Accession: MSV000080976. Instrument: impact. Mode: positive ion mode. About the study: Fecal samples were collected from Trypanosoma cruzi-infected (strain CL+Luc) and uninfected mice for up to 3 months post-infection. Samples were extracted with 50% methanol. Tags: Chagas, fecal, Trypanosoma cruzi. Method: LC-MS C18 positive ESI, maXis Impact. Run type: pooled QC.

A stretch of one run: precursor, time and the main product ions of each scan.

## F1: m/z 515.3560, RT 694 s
mzs <- c(515.3561, 469.3107)
intensities <- c(100, 3)

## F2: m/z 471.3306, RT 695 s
mzs <- c(471.3309)
intensities <- c(100)

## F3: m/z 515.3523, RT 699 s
mzs <- c(515.3557, 469.3264)
intensities <- c(100, 4)

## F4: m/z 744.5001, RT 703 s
mzs <- c(744.4991, 741.4952, 728.8220, 423.7698, 423.2626, 417.2437, 394.2431, 359.2041, 261.1778, 203.1328, 200.1276, 175.1385, 87.0501)
intensities <- c(100, 3, 6, 3, 3, 5, 3, 3, 3, 7, 11, 4, 12)

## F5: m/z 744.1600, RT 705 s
mzs <- c(744.1630, 742.4861, 741.9939, 741.4762, 728.8305, 568.8682, 487.3229, 475.2956, 418.2509, 417.2489, 359.2032, 287.1801, 261.1697, 203.1306, 200.1220, 87.0496)
intensities <- c(100, 9, 7, 6, 5, 7, 6, 5, 5, 8, 5, 6, 5, 9, 8, 22)

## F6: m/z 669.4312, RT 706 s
mzs <- c(669.4316, 667.4442, 667.1039, 666.7726, 666.7048, 666.4592, 666.2074, 647.4221, 646.4258, 226.9563, 158.9654, 87.0491)
intensities <- c(100, 14, 17, 11, 6, 14, 6, 6, 6, 7, 7, 20)

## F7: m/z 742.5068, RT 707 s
mzs <- c(739.2787, 728.8251, 423.2605, 417.2455, 394.7501, 261.1702, 203.1283, 87.0469, 81.0384)
intensities <- c(41, 33, 36, 42, 36, 36, 72, 100, 54)

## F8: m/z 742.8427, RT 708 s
mzs <- c(729.1650, 728.8204, 423.2661, 417.2435, 203.1298, 200.1237, 87.0479)
intensities <- c(53, 38, 36, 41, 77, 85, 100)

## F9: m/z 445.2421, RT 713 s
mzs <- c(445.2414, 443.3369, 443.3009, 400.2435, 399.2365, 341.2061, 199.0773)
intensities <- c(100, 22, 8, 8, 20, 6, 4)

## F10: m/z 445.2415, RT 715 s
mzs <- c(445.2411, 443.3287, 443.2977, 443.2531, 400.2403, 399.2343, 341.1969)
intensities <- c(100, 17, 18, 5, 6, 26, 7)

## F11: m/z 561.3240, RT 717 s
mzs <- c(561.3218, 559.5157, 559.3810, 516.3263, 515.3188)
intensities <- c(82, 52, 100, 5, 10)

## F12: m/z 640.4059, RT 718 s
mzs <- c(640.4104, 87.0496)
intensities <- c(100, 8)

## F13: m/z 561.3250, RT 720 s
mzs <- c(561.3235, 559.5153, 559.3802, 516.3287, 515.3201, 226.9537, 90.9823)
intensities <- c(78, 80, 100, 5, 8, 4, 6)

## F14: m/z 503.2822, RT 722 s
mzs <- c(503.2844, 501.3380, 458.2816, 457.2752)
intensities <- c(100, 16, 7, 15)
